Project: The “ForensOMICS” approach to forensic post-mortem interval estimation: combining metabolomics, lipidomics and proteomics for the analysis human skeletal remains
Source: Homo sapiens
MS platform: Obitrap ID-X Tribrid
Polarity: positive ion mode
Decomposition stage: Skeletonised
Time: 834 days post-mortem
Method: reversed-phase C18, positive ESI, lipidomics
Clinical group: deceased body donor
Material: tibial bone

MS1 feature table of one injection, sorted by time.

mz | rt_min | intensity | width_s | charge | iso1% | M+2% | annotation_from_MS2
594.5094 | 8.08 | 1.2e6 | 6 | 1 | 47 | - |
556.5300 | 8.11 | 2.2e6 | 4 | 1 | 39 | - |
511.4727 | 8.11 | 1.4e6 | 4 | 1 | 38 | - | C32H63O4+
778.0462 | 8.11 | 1.2e6 | 19 | - | - | - |
422.3845 | 8.11 | 1.1e6 | 40 | - | - | - |
537.4882 | 8.13 | 1.8e6 | 6 | 1 | 39 | - | C34H65O4+
582.5459 | 8.14 | 2.4e6 | 6 | 1 | 42 | - |
552.5354 | 8.17 | 2.9e6 | 5 | 1 | 38 | 7 | Cer 35:1;O2, C35H69NO3 [M+H]+
534.5249 | 8.17 | 1.4e6 | 6 | 1 | 41 | - | C35H68NO2+
550.6288 | 8.22 | 7.0e6 | 5 | 1 | 41 | 10 |
540.5354 | 8.23 | 1.8e6 | 5 | 1 | 34 | 8 |
788.6151 | 8.25 | 1.5e6 | 6 | 1 | 51 | 10 | PC 36:1, C44H86NO8P [M+H]+
608.5615 | 8.26 | 1.3e6 | 5 | 1 | 37 | 11 |
759.6375 | 8.29 | 9.7e6 | 5 | 1 | 51 | 13 | C43H87N2O6P [M+H]+
811.6685 | 8.33 | 1.2e7 | 5 | 1 | 52 | 15 |
785.6529 | 8.37 | 7.1e6 | 5 | 1 | 48 | 14 | C45H90N2O6P+
684.2030 | 8.37 | 3.5e6 | 5 | 1 | 58 | 45 |
744.6502 | 8.53 | 2.8e6 | 11 | 1 | 46 | - |
717.6224 | 8.53 | 1.4e6 | 12 | - | - | - |
607.6139 | 8.53 | 1.3e6 | 4 | 1 | 42 | - |
814.6318 | 8.56 | 1.5e7 | 5 | 1 | 51 | 18 | C46H88NO8P [M+H]+
566.5507 | 8.57 | 1.8e7 | 5 | 1 | 41 | 9 | Cer 36:1;O2, C36H71NO3 [M+H]+
548.5403 | 8.57 | 8.3e6 | 5 | 1 | 40 | - | C36H70NO2+
843.5905 | 8.57 | 1.1e6 | 6 | 1 | 66 | 17 |
588.5328 | 8.58 | 3.9e6 | 5 | 1 | 37 | 9 |
716.6190 | 8.61 | 2.8e6 | 12 | - | - | - | C45H82NO5+
799.6687 | 8.61 | 2.8e6 | 5 | 1 | 46 | 13 | SM 41:2;O2, C46H91N2O6P [M+H]+
773.6536 | 8.66 | 2.0e6 | 6 | 1 | 51 | 13 | SM 39:1;O2, C44H89N2O6P [M+H]+
592.5667 | 8.66 | 1.2e6 | 6 | - | - | - |
672.6140 | 8.77 | 1.3e6 | 5 | 1 | 44 | - |
714.6609 | 8.79 | 4.1e6 | 5 | 1 | 50 | 11 |
629.5716 | 8.81 | 1.7e6 | 5 | 1 | 44 | 11 |
674.6294 | 8.82 | 3.9e6 | 5 | 1 | 45 | 11 |
724.4894 | 8.85 | 2.4e6 | 5 | 1 | 41 | 12 |
568.5666 | 8.85 | 1.7e6 | 5 | 1 | 37 | 9 | Cer 36:0;O2, C36H73NO3 [M+H]+
679.4314 | 8.85 | 1.2e6 | 5 | 1 | 42 | 13 |
600.5353 | 8.85 | 1.2e6 | 5 | 1 | 48 | 13 |
972.7347 | 8.89 | 1.2e6 | 5 | 1 | 55 | 21 | C54H101NO13 [M+H]+
586.5196 | 8.89 | 1.1e6 | 6 | 1 | 29 | - |
766.6549 | 8.90 | 1.6e6 | 8 | 1 | 56 | 18 |
662.5877 | 8.90 | 1.1e6 | 8 | 1 | 47 | - |
610.5771 | 8.91 | 1.5e7 | 5 | 1 | 45 | 12 |
565.5193 | 8.91 | 1.3e7 | 5 | 1 | 35 | 8 | C36H69O4+
584.5613 | 8.91 | 1.2e7 | 5 | 1 | 42 | 9 |
539.5038 | 8.91 | 9.9e6 | 5 | 1 | 34 | 7 | C34H67O4+
587.5011 | 8.91 | 2.5e6 | 5 | 1 | 46 | 10 |
582.5459 | 8.91 | 2.3e6 | 5 | 1 | 44 | - |
561.4856 | 8.92 | 2.4e6 | 5 | 1 | 38 | - |
792.6712 | 8.92 | 2.3e6 | 9 | 1 | 53 | - |
764.6400 | 8.93 | 1.4e6 | 9 | 1 | 52 | - |
813.6845 | 8.95 | 4.4e7 | 5 | 1 | 50 | 16 | SM 42:2;O2, C47H93N2O6P [M+H]+
835.6667 | 8.95 | 1.8e6 | 5 | 1 | 49 | 20 | C47H93N2NaO6P+
759.2228 | 8.98 | 2.4e6 | 5 | 1 | 73 | 38 |
758.2220 | 8.99 | 3.0e6 | 5 | - | - | - |
787.6692 | 9.00 | 3.2e7 | 5 | 1 | 51 | 13 |
809.6512 | 9.00 | 1.5e6 | 5 | 1 | 45 | - |
818.6870 | 9.04 | 1.4e6 | 6 | 1 | 50 | 25 |
662.5876 | 9.04 | 1.2e6 | 8 | 1 | 55 | 16 |
686.6295 | 9.11 | 1.3e6 | 4 | 1 | 43 | 13 |
548.5040 | 9.12 | 8.8e6 | 5 | 1 | 38 | 8 | C35H66NO3+
576.5352 | 9.12 | 1.3e6 | 5 | 1 | 37 | - |
475.4153 | 9.12 | 1.3e6 | 5 | - | - | - |
638.5723 | 9.18 | 1.4e6 | 6 | 1 | 48 | - | C39H72O5 [M+NH4]+
810.6813 | 9.19 | 1.5e6 | 6 | 1 | 47 | 17 | HexCer 42:2;O2, C48H91NO8 [M+H]+
726.6397 | 9.22 | 1.8e6 | 6 | 1 | 52 | - |
789.6846 | 9.25 | 1.9e6 | 5 | 1 | 46 | 12 | C45H93N2O6P [M+H]+
784.6663 | 9.25 | 1.9e6 | 5 | 1 | 49 | 16 | HexCer 40:1;O2, C46H89NO8 [M+H]+
594.5822 | 9.30 | 7.4e6 | 5 | 1 | 41 | 9 |
576.5716 | 9.30 | 2.5e6 | 5 | 1 | 43 | 12 |
616.5641 | 9.30 | 1.4e6 | 5 | 1 | 45 | - |
656.6191 | 9.32 | 3.5e6 | 4 | 1 | 41 | 11 |
646.6136 | 9.33 | 1.3e7 | 6 | 1 | 50 | 11 | Cer 42:3;O2, C42H79NO3 [M+H]+
801.6844 | 9.33 | 8.9e6 | 6 | 1 | 56 | 15 |
628.6031 | 9.33 | 2.8e6 | 6 | 1 | 45 | 12 | C42H78NO2+
668.5956 | 9.33 | 2.3e6 | 6 | 1 | 46 | 10 | C42H79NNaO3+
670.6351 | 9.33 | 1.2e6 | 9 | 1 | 51 | 14 | C41H83NO5 [M+H]+
620.5977 | 9.37 | 6.2e6 | 5 | 1 | 47 | 12 |
602.5874 | 9.37 | 2.0e6 | 4 | 1 | 46 | 8 |
642.5799 | 9.37 | 1.4e6 | 4 | 1 | 53 | 10 |
610.5768 | 9.43 | 3.2e7 | 5 | 1 | 41 | 9 | C38H76NO4+
565.5190 | 9.43 | 2.1e7 | 5 | 1 | 39 | 9 | C36H69O4+
587.5011 | 9.43 | 2.4e6 | 6 | 1 | 40 | 15 |
582.5456 | 9.43 | 1.6e6 | 5 | 1 | 44 | 12 | C36H72NO4+
722.6270 | 9.44 | 1.9e6 | 4 | 1 | 47 | - |
697.6342 | 9.44 | 1.7e6 | 4 | 1 | 66 | 14 | C43H85O6+
700.6452 | 9.45 | 2.4e7 | 4 | 1 | 46 | 12 | C42H86NO6+
742.6923 | 9.45 | 5.3e6 | 4 | 1 | 52 | 14 |
794.6862 | 9.46 | 5.9e6 | 9 | - | - | - |
766.6556 | 9.46 | 4.2e6 | 8 | 1 | 51 | - |
771.6109 | 9.46 | 1.2e6 | 9 | - | - | - |
832.2404 | 9.47 | 2.9e6 | 5 | 1 | 79 | 68 |
795.6899 | 9.51 | 3.0e6 | 9 | 1 | 30 | - |
792.6713 | 9.53 | 3.2e6 | 9 | 1 | 54 | - |
820.7023 | 9.54 | 4.9e6 | 9 | 1 | 55 | 17 |
974.7499 | 9.54 | 2.3e6 | 5 | 1 | 59 | 24 | Hex2Cer 42:1;O2, C54H103NO13 [M+H]+
648.6288 | 9.54 | 1.4e6 | 5 | 1 | 39 | 12 |
638.6084 | 9.57 | 2.3e6 | 5 | 1 | 42 | - |
593.5505 | 9.57 | 2.2e6 | 5 | 1 | 39 | 11 |
640.6235 | 9.57 | 1.8e6 | 5 | 1 | 45 | 11 |
634.6135 | 9.58 | 2.8e6 | 5 | 1 | 48 | 11 |
910.8428 | 9.58 | 2.7e6 | 4 | 1 | 73 | 19 |
612.5925 | 9.58 | 1.8e6 | 4 | 1 | 41 | - |
882.8114 | 9.58 | 1.8e6 | 4 | 1 | 50 | 15 |
567.5348 | 9.59 | 1.4e6 | 5 | 1 | 40 | - | C36H71O4+
815.6999 | 9.63 | 3.3e7 | 6 | 1 | 53 | 16 | C47H95N2O6P [M+H]+
608.5981 | 9.63 | 1.9e6 | 5 | 1 | 49 | 10 | Cer 39:1;O2, C39H77NO3 [M+H]+
837.6814 | 9.64 | 1.4e6 | 6 | 1 | 55 | 15 |
610.5770 | 9.69 | 2.8e6 | 5 | 1 | 41 | - | C38H76NO4+
634.6134 | 9.69 | 2.2e6 | 5 | 1 | 52 | 12 | C41H80NO3+
698.6660 | 9.69 | 1.5e6 | 4 | 1 | 48 | 13 |
714.6611 | 9.76 | 3.3e6 | 5 | 1 | 45 | 9 |
724.6244 | 9.76 | 2.3e6 | 4 | 1 | 45 | - |
726.6396 | 9.84 | 3.9e6 | 6 | 1 | 55 | 18 |
812.6972 | 9.84 | 2.1e6 | 5 | 1 | 45 | 15 | HexCer 42:1;O2, C48H93NO8 [M+H]+
772.6218 | 9.84 | 1.7e6 | 4 | 1 | 56 | 17 |
744.5919 | 9.84 | 1.5e6 | 5 | 1 | 58 | 16 |
698.6082 | 9.84 | 1.4e6 | 5 | 1 | 46 | 13 |
817.7151 | 9.85 | 1.1e6 | 6 | 1 | 63 | - | SM 42:0;O2, C47H97N2O6P [M+H]+
648.6293 | 9.87 | 5.9e7 | 5 | 1 | 48 | 12 | C42H82NO3+
670.6114 | 9.87 | 6.1e6 | 6 | 1 | 49 | 13 |
693.6869 | 9.87 | 3.4e6 | 7 | 1 | 51 | 15 |
630.6188 | 9.88 | 1.3e7 | 5 | 1 | 48 | 12 | C42H80NO2+
906.2590 | 9.89 | 2.7e6 | 5 | - | - | - |
907.2599 | 9.90 | 2.5e6 | 5 | 1 | 86 | 47 |
644.5958 | 9.91 | 5.5e6 | 5 | - | - | - |
622.6135 | 9.94 | 4.9e7 | 4 | 1 | 44 | 10 | Cer 40:1;O2, C40H79NO3 [M+H]+
684.6503 | 9.94 | 1.9e7 | 4 | 1 | 45 | 11 | C42H86NO5+
604.6030 | 9.94 | 1.3e7 | 5 | 1 | 48 | 13 | C40H78NO2+
667.6714 | 9.94 | 2.5e6 | 5 | 1 | 47 | - |
645.5992 | 9.94 | 2.1e6 | 5 | - | - | - |
829.7156 | 9.94 | 1.6e6 | 4 | 1 | 41 | - |
994.8120 | 9.94 | 1.3e6 | 4 | 1 | 65 | - |
647.4591 | 9.98 | 1.7e8 | 4 | 1 | 47 | 11 |
770.7233 | 10.00 | 4.2e6 | 4 | 1 | 53 | 14 |
725.6659 | 10.00 | 1.9e6 | 4 | 1 | 53 | - |
906.7740 | 10.00 | 1.3e6 | 10 | 1 | 64 | - |
728.6767 | 10.01 | 2.7e7 | 5 | 1 | 50 | 12 |
750.6580 | 10.02 | 1.8e6 | 5 | 1 | 55 | - |
932.7902 | 10.04 | 2.1e6 | 12 | 1 | 68 | - |
662.6450 | 10.04 | 1.9e6 | 5 | 1 | 55 | 19 |
934.8044 | 10.04 | 1.8e6 | 11 | - | - | - |
862.7486 | 10.04 | 1.3e6 | 19 | 1 | 61 | - |
904.7594 | 10.05 | 1.2e6 | 11 | 1 | 62 | - | C55H102NO8+
664.5879 | 10.09 | 1.5e6 | 5 | 1 | 47 | - |
960.8207 | 10.09 | 1.3e6 | 12 | 1 | 58 | - |
624.6291 | 10.13 | 2.8e6 | 5 | 1 | 43 | 9 | Cer 40:0;O2, C40H81NO3 [M+H]+
668.6555 | 10.17 | 1.5e7 | 5 | 1 | 46 | 12 |
916.7948 | 10.17 | 2.7e6 | 14 | 1 | 63 | - |
888.7642 | 10.17 | 2.1e6 | 14 | - | - | - | C55H98O7 [M+NH4]+
636.6291 | 10.21 | 1.6e7 | 5 | 1 | 48 | 12 | Cer 41:1;O2, C41H81NO3 [M+H]+
698.6660 | 10.21 | 2.1e6 | 5 | 1 | 44 | 11 | C43H87NO5 [M+H]+
816.7072 | 10.21 | 1.2e6 | 5 | 1 | 52 | - |
666.6399 | 10.21 | 1.1e6 | 5 | 1 | 47 | - | C42H84NO4+
618.6185 | 10.22 | 3.9e6 | 5 | 1 | 53 | 10 |
658.6112 | 10.22 | 2.4e6 | 5 | 1 | 47 | 13 | C41H81NNaO3+
981.2787 | 10.24 | 3.4e6 | 4 | 1 | 92 | 51 |
980.2778 | 10.24 | 3.4e6 | 4 | - | - | - |
942.8112 | 10.24 | 1.8e6 | 12 | - | - | - |
889.7678 | 10.24 | 1.5e6 | 14 | - | - | - |
786.7854 | 10.27 | 2.7e6 | 4 | 1 | 54 | 17 |
914.7799 | 10.27 | 2.0e6 | 16 | 1 | 74 | - | C57H100O7 [M+NH4]+
708.6292 | 10.27 | 1.4e6 | 7 | 1 | 42 | - |
742.6925 | 10.28 | 4.4e6 | 5 | 1 | 45 | 15 | C45H92NO6+
827.5994 | 10.38 | 1.5e6 | 6 | 1 | 64 | 20 |
825.5851 | 10.39 | 1.9e6 | 5 | 1 | 55 | - |
714.7337 | 10.40 | 3.3e6 | 4 | 1 | 46 | - |
691.6577 | 10.40 | 2.7e6 | 5 | 1 | 55 | 15 |
676.6606 | 10.41 | 2.5e6 | 4 | 1 | 48 | 11 |
682.6710 | 10.42 | 2.3e6 | 4 | 1 | 41 | - |
734.6451 | 10.42 | 2.3e6 | 8 | 1 | 63 | - |
732.6177 | 10.42 | 2.3e6 | 4 | 1 | 55 | - |
760.6485 | 10.42 | 1.9e6 | 3 | 1 | 41 | 15 |
721.5777 | 10.45 | 1.8e6 | 5 | 1 | 53 | 15 |
650.6450 | 10.47 | 7.5e7 | 4 | 1 | 46 | 12 | Cer 42:1;O2, C42H83NO3 [M+H]+
699.5959 | 10.47 | 2.6e7 | 4 | 1 | 47 | 13 |
632.6345 | 10.47 | 2.2e7 | 4 | 1 | 45 | 11 |
744.6539 | 10.47 | 1.6e7 | 4 | 1 | 48 | 15 |
712.6817 | 10.47 | 7.0e6 | 4 | 1 | 53 | 14 |
672.6270 | 10.47 | 6.0e6 | 5 | 1 | 50 | 13 | C42H83NNaO3+
752.8007 | 10.47 | 1.5e6 | 5 | 1 | 73 | 19 |
893.7980 | 10.47 | 1.2e6 | 9 | - | - | - |
695.7026 | 10.48 | 2.3e6 | 5 | 1 | 48 | 14 |
864.7641 | 10.48 | 1.8e6 | 12 | 1 | 59 | - |
778.8165 | 10.48 | 1.3e6 | 6 | 1 | 54 | 14 |
367.3369 | 10.51 | 1.1e7 | 7 | 1 | 28 | - |
369.3526 | 10.51 | 8.8e6 | 7 | 1 | 30 | - |
890.7799 | 10.51 | 4.7e6 | 15 | 1 | 61 | - |
918.8101 | 10.51 | 4.3e6 | 17 | 1 | 58 | - |
682.6135 | 10.51 | 1.6e6 | 6 | 1 | 50 | - |
710.6449 | 10.52 | 2.9e7 | 6 | 1 | 52 | 13 |
647.5767 | 10.52 | 5.7e6 | 7 | 1 | 47 | 14 |
665.6068 | 10.52 | 1.4e6 | 7 | - | - | - |
687.5691 | 10.53 | 4.6e6 | 7 | 1 | 52 | 14 |
664.6034 | 10.55 | 2.8e6 | 7 | - | - | - | CE 18:3, C45H74O2 [M+NH4]+
916.7957 | 10.56 | 4.6e6 | 20 | 1 | 65 | - | C57H106NO7+
944.8269 | 10.56 | 3.1e6 | 15 | 1 | 66 | - |
1054.2969 | 10.56 | 2.9e6 | 4 | 1 | 99 | 96 |
756.7078 | 10.56 | 2.0e6 | 5 | 1 | 60 | 15 |
708.6292 | 10.63 | 1.3e7 | 7 | 1 | 54 | - |
663.5715 | 10.63 | 8.2e6 | 6 | 1 | 49 | 14 |
